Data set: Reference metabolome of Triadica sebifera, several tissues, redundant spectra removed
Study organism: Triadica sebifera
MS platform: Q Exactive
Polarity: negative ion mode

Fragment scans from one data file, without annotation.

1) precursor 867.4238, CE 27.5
* 209.1176 -> 100
* 397.1345 -> 19
* 227.1285 -> 16
* 71.0125 -> 11
* 89.0231 -> 9
* 125.0236 -> 8
* 101.0231 -> 7
* 169.0132 -> 7
* 83.0488 -> 6
* 415.1456 -> 5
* 163.1121 -> 5
* 210.1213 -> 5
* 165.1280 -> 4
* 113.0234 -> 4
* 300.9985 -> 4

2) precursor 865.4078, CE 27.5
* 209.1177 -> 100
* 207.1022 -> 78
* 225.1129 -> 39
* 833.3820 -> 35
* 397.1352 -> 28
* 109.0650 -> 27
* 71.0126 -> 24
* 163.1121 -> 20
* 89.0233 -> 19
* 101.0232 -> 17
* 227.1286 -> 17
* 797.3592 -> 17
* 191.0554 -> 14
* 125.0235 -> 14
* 815.3704 -> 14
* 415.1480 -> 12
* 113.0232 -> 10
* 97.0283 -> 10
* 83.0491 -> 9
* 85.0282 -> 9
* 169.0135 -> 8
* 834.3868 -> 8

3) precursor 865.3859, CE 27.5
* 121.0285 -> 100
* 191.0345 -> 75
* 209.1178 -> 22
* 191.0550 -> 12
* 147.0442 -> 7
* 227.1285 -> 3
* 192.0375 -> 3

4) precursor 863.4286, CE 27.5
* 237.1492 -> 100
* 209.1177 -> 83
* 397.1346 -> 29
* 255.1600 -> 18
* 71.0125 -> 16
* 89.0232 -> 14
* 227.1284 -> 12
* 101.0232 -> 11
* 415.1447 -> 9
* 125.0233 -> 7
* 113.0234 -> 7
* 238.1521 -> 5
* 235.0819 -> 5
* 179.0553 -> 4
* 210.1215 -> 4
* 83.0491 -> 4
* 119.0339 -> 4
* 85.0284 -> 3
* 87.0074 -> 3

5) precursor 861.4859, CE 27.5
* 209.1177 -> 100
* 253.2171 -> 56
* 397.1349 -> 41
* 71.0126 -> 18
* 89.0232 -> 15
* 101.0233 -> 12
* 227.1285 -> 12
* 415.1459 -> 10
* 113.0234 -> 7
* 379.1251 -> 7
* 125.0235 -> 6
* 235.0818 -> 6
* 254.2206 -> 5
* 87.0074 -> 5
* 210.1214 -> 5
* 83.0490 -> 5
* 119.0339 -> 4
* 85.0283 -> 4
* 163.1120 -> 4
* 179.0554 -> 4
* 97.0284 -> 4

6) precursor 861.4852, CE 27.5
* 207.1021 -> 100
* 255.2328 -> 75
* 397.1353 -> 54
* 861.4853 -> 52
* 225.1128 -> 32
* 109.0648 -> 31
* 71.0126 -> 30
* 89.0232 -> 22
* 163.1121 -> 19
* 101.0232 -> 19
* 415.1463 -> 13
* 97.0283 -> 12
* 113.0233 -> 12
* 125.0234 -> 9
* 379.1244 -> 8
* 85.0283 -> 7
* 87.0075 -> 6
* 256.2364 -> 6
* 119.0337 -> 5
* 235.0825 -> 5
* 179.0557 -> 5
* 605.2468 -> 5

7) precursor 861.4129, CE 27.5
* 88.9868 -> 100
* 60.9918 -> 17

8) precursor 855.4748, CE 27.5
* 197.1177 -> 100
* 277.2173 -> 50
* 397.1350 -> 36
* 71.0126 -> 19
* 89.0232 -> 14
* 101.0232 -> 13
* 415.1461 -> 10
* 113.0234 -> 8
* 379.1248 -> 8
* 169.1225 -> 7
* 125.0233 -> 6
* 85.0282 -> 5
* 87.0075 -> 5
* 235.0821 -> 5
* 131.0340 -> 4
* 161.0450 -> 4
* 198.1206 -> 4
* 209.1174 -> 4
* 119.0340 -> 3
* 179.0552 -> 3
* 278.2205 -> 3

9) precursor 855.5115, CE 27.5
* 327.2177 -> 100
* 309.2070 -> 87
* 197.1176 -> 46
* 96.9589 -> 35
* 253.0925 -> 33
* 171.1019 -> 27
* 291.1969 -> 26
* 211.1335 -> 19
* 229.1440 -> 11
* 82.9529 -> 10
* 71.0125 -> 9
* 235.0821 -> 9
* 111.0805 -> 9
* 101.0232 -> 9
* 85.0282 -> 9
* 310.2108 -> 8
* 89.0232 -> 5
* 328.2199 -> 5
* 209.1183 -> 5
* 545.2936 -> 5
* 169.1225 -> 4
* 69.0332 -> 4

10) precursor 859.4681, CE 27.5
* 207.1019 -> 100
* 253.2168 -> 87
* 859.4691 -> 56
* 397.1353 -> 56
* 225.1127 -> 43
* 134.8936 -> 36
* 71.0124 -> 36
* 109.0648 -> 30
* 89.0234 -> 23
* 415.1456 -> 21
* 163.1116 -> 20
* 101.0232 -> 18
* 125.0235 -> 16
* 135.0288 -> 16
* 133.0493 -> 14
* 97.0280 -> 13
* 85.0283 -> 12
* 116.9276 -> 9
* 605.2487 -> 9
* 235.0814 -> 9
* 87.0076 -> 9
* 209.1160 -> 9

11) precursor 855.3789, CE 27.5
* 211.1334 -> 100
* 209.1178 -> 98
* 397.1349 -> 65
* 227.1284 -> 30
* 855.3784 -> 21
* 609.2795 -> 17
* 89.0232 -> 15
* 71.0126 -> 15
* 101.0233 -> 13
* 415.1464 -> 12
* 379.1247 -> 9
* 125.0237 -> 9
* 591.2686 -> 9
* 179.0551 -> 8
* 113.0233 -> 8
* 169.0131 -> 7
* 210.1212 -> 6
* 212.1372 -> 5
* 589.2496 -> 5
* 83.0491 -> 5
* 119.0343 -> 5
* 607.2612 -> 5

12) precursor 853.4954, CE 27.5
* 197.1177 -> 100
* 293.2123 -> 81
* 341.2332 -> 78
* 309.2072 -> 59
* 289.1808 -> 57
* 253.0927 -> 49
* 291.1967 -> 40
* 307.1910 -> 34
* 209.1175 -> 24
* 171.1014 -> 23
* 211.1330 -> 19
* 71.0126 -> 17
* 111.0805 -> 16
* 245.1901 -> 14
* 96.9588 -> 11
* 191.1437 -> 11
* 97.0648 -> 11
* 125.0962 -> 11
* 185.1173 -> 11
* 101.0233 -> 10
* 227.1284 -> 8
* 89.0232 -> 8
